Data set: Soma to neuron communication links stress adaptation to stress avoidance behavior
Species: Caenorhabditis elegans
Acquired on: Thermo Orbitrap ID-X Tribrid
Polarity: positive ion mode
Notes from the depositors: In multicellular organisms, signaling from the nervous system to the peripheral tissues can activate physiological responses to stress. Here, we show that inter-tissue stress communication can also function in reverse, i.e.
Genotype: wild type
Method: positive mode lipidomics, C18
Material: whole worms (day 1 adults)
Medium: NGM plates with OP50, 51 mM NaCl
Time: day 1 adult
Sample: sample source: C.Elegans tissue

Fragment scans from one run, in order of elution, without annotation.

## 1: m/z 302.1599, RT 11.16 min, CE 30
Mass;Int. (%)
59.6966;100.0
105.9721;96.4
62.8610;96.0
54.5209;87.7
58.6547;86.7

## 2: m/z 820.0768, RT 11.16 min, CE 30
Mass;Int. (%)
184.0732;100.0
86.0962;3.0
124.9995;1.6

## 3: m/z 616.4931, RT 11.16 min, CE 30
Mass;Int. (%)
297.2457;100.0
273.0626;95.9
518.3201;91.4
155.9213;91.0
112.9120;82.9
304.0271;82.4
87.9082;80.1
108.8488;75.7

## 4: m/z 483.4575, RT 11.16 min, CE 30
Mass;Int. (%)
182.5632;100.0
228.5388;86.0
255.7018;85.8
66.5404;82.4
64.7419;79.4
93.2604;78.0
62.8595;76.3
92.3734;74.1
72.9772;74.0

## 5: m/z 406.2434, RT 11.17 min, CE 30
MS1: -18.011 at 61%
Mass;Int. (%)
60.2227;100.0

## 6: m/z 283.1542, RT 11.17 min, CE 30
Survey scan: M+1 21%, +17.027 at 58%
Mass;Int. (%)
195.9242;100.0
259.8693;91.2

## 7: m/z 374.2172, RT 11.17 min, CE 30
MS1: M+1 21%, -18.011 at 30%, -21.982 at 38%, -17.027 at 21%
Mass;Int. (%)
88.1123;100.0
119.7195;83.3
82.0180;83.0
54.3301;82.1
107.5661;82.0
164.5599;77.1

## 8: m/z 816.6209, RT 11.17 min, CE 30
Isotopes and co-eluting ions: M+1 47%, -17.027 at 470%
Mass;Int. (%)
184.0733;100.0
358.8121;6.4
260.5747;6.3
121.5685;6.0
108.4394;5.0

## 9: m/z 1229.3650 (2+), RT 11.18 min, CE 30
Mass;Int. (%)
184.0729;100.0
659.5027;26.5
818.5648;18.3
842.5750;17.2
635.5062;16.3
783.4886;13.1
972.7313;12.2
993.5215;12.2
209.5753;12.0
1147.9614;12.0
708.9225;12.0
270.1760;11.7
170.1266;11.4
246.9763;11.3

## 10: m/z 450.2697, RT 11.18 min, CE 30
Mass;Int. (%)
125.9411;100.0
50.2577;99.9
53.2230;98.3
75.8096;97.4
78.3095;94.7
140.7527;94.7
58.6827;90.8

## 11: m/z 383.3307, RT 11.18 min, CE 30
Mass;Int. (%)
383.3318;100.0
111.9924;27.2
84.0361;21.9
111.9816;20.6
137.0158;20.2

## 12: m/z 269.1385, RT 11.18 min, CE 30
Mass;Int. (%)
168.0832;100.0
86.0356;99.1
109.1010;94.9
62.8634;94.0
179.2645;94.0
63.1054;88.7
70.3348;80.5
